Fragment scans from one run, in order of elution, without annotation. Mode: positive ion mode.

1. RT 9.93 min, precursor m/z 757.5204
m/z (Th),Relative intensity [%]
184.073,100
185.077,5
389.250,2
755.449,4
757.518,44

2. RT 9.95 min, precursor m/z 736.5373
m/z (Th),Relative intensity [%]
108.082,2
115.075,3
117.089,3
157.123,2
175.132,2
184.073,21
185.077,1
599.511,2
734.565,2
736.534,100

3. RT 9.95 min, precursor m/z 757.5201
m/z (Th),Relative intensity [%]
184.073,100
185.077,3
755.453,5
757.519,48

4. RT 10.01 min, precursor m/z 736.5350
m/z (Th),Relative intensity [%]
175.132,1
184.073,10
306.276,1
599.513,1
733.519,1
734.561,1
736.534,100

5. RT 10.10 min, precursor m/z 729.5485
m/z (Th),Relative intensity [%]
183.041,7
184.073,11
341.307,7
601.514,8
603.535,100
604.535,40
605.542,7
726.513,7
727.472,71
727.973,50

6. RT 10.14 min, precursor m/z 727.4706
m/z (Th),Relative intensity [%]
123.117,6
148.996,18
183.041,9
263.237,5
599.496,12
603.534,72
604.537,20
605.532,7
725.507,17
727.470,100

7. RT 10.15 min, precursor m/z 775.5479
m/z (Th),Relative intensity [%]
175.132,12
184.073,100
185.076,11
195.001,9
389.251,13
447.293,15
505.332,13
603.535,10
631.564,11
773.511,10

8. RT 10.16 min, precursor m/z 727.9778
m/z (Th),Relative intensity [%]
148.996,21
183.042,8
337.276,10
341.307,11
577.519,9
599.500,8
603.534,100
604.535,40
725.508,11
727.971,83

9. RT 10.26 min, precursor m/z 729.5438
m/z (Th),Relative intensity [%]
183.040,10
184.074,10
263.238,8
337.269,8
585.493,8
603.534,100
604.535,44
727.471,29
727.528,6
727.974,16

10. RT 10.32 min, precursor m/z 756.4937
m/z (Th),Relative intensity [%]
184.039,4
184.072,65
185.076,7
417.243,3
533.331,3
575.500,3
733.486,3
733.977,3
734.502,3
756.491,100

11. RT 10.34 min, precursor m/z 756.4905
m/z (Th),Relative intensity [%]
184.038,4
184.073,100
203.129,3
229.142,3
475.287,4
575.501,4
734.008,5
734.486,4
753.528,6
756.491,93

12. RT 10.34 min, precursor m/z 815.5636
m/z (Th),Relative intensity [%]
184.073,24
337.096,2
447.295,2
563.376,2
631.567,7
632.565,2
812.616,4
813.505,2
813.640,2
815.561,100

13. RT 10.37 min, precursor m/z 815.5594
m/z (Th),Relative intensity [%]
184.072,26
185.076,2
186.122,2
603.540,2
631.563,6
632.567,3
675.626,2
812.617,3
813.622,4
815.558,100

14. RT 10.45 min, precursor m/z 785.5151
m/z (Th),Relative intensity [%]
184.073,85
185.077,5
591.371,3
603.535,8
604.541,3
645.581,5
762.504,3
763.016,3
783.560,3
785.512,100

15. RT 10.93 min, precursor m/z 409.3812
m/z (Th),Relative intensity [%]
123.116,40
137.131,55
368.389,100

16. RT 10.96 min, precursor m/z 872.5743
m/z (Th),Relative intensity [%]
87.045,3
157.123,2
258.163,2
399.230,2
417.244,2
475.285,5
533.324,3
591.372,3
649.410,4
872.577,100

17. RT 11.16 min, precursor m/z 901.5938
m/z (Th),Relative intensity [%]
99.081,4
115.076,5
258.165,4
417.240,3
475.288,4
533.329,6
649.414,8
707.451,6
765.492,4
901.598,100

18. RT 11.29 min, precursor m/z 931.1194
m/z (Th),Relative intensity [%]
200.120,4
337.167,4
591.367,4
601.522,7
603.536,10
604.545,5
605.539,4
765.493,5
881.586,4
931.120,100

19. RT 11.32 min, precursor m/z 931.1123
m/z (Th),Relative intensity [%]
475.291,5
533.340,4
601.520,6
602.523,5
603.536,7
604.534,3
649.411,4
707.462,3
929.127,3
931.117,100

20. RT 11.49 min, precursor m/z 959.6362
m/z (Th),Relative intensity [%]
533.321,4
601.517,6
602.522,4
603.536,16
604.531,9
605.542,11
606.557,9
649.415,4
707.460,5
959.637,100

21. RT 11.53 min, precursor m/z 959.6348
m/z (Th),Relative intensity [%]
87.044,5
200.123,5
475.299,3
533.330,4
707.442,4
957.183,5
959.637,100

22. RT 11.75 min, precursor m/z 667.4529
m/z (Th),Relative intensity [%]
666.769,14
667.101,15
667.259,5
667.338,7
667.403,61
667.452,76
667.791,100

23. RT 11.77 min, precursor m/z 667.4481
m/z (Th),Relative intensity [%]
495.274,12
496.265,23
551.323,11
552.331,20
608.396,15
609.390,8
664.455,12
667.449,100

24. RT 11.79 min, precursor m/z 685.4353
m/z (Th),Relative intensity [%]
553.325,1
685.437,100

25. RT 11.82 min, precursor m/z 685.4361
m/z (Th),Relative intensity [%]
685.279,1
685.436,100

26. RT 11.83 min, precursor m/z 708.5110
m/z (Th),Relative intensity [%]
439.206,10
495.266,64
496.268,20
551.328,93
552.331,31
607.390,100
608.395,47
663.453,93
664.457,45
665.459,10

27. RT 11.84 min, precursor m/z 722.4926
m/z (Th),Relative intensity [%]
495.265,48
496.268,15
551.329,70
552.332,28
607.392,69
608.394,28
663.454,50
664.456,29
685.437,100
686.438,29

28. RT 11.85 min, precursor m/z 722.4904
m/z (Th),Relative intensity [%]
495.264,55
496.268,17
551.328,62
552.334,23
607.389,58
608.392,25
663.453,41
664.459,20
685.436,100
686.440,23

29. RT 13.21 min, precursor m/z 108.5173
m/z (Th),Relative intensity [%]
57.938,100
74.938,30
88.005,51
97.011,76
99.949,46
101.948,36
106.014,63

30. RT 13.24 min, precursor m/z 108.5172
m/z (Th),Relative intensity [%]
57.938,81
87.003,38
88.002,32
90.948,46
97.011,82
99.948,79
101.947,32
106.015,100
106.962,31

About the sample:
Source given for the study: food metagenome
MS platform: maXis
Preparation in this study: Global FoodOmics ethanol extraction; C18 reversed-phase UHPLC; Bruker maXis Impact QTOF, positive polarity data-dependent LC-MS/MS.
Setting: food
Food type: Poppy_seeds
Extract: ethanol
Method: C18 RP-UHPLC, positive mode, Bruker maXis Impact
Material: poppy seeds
Title: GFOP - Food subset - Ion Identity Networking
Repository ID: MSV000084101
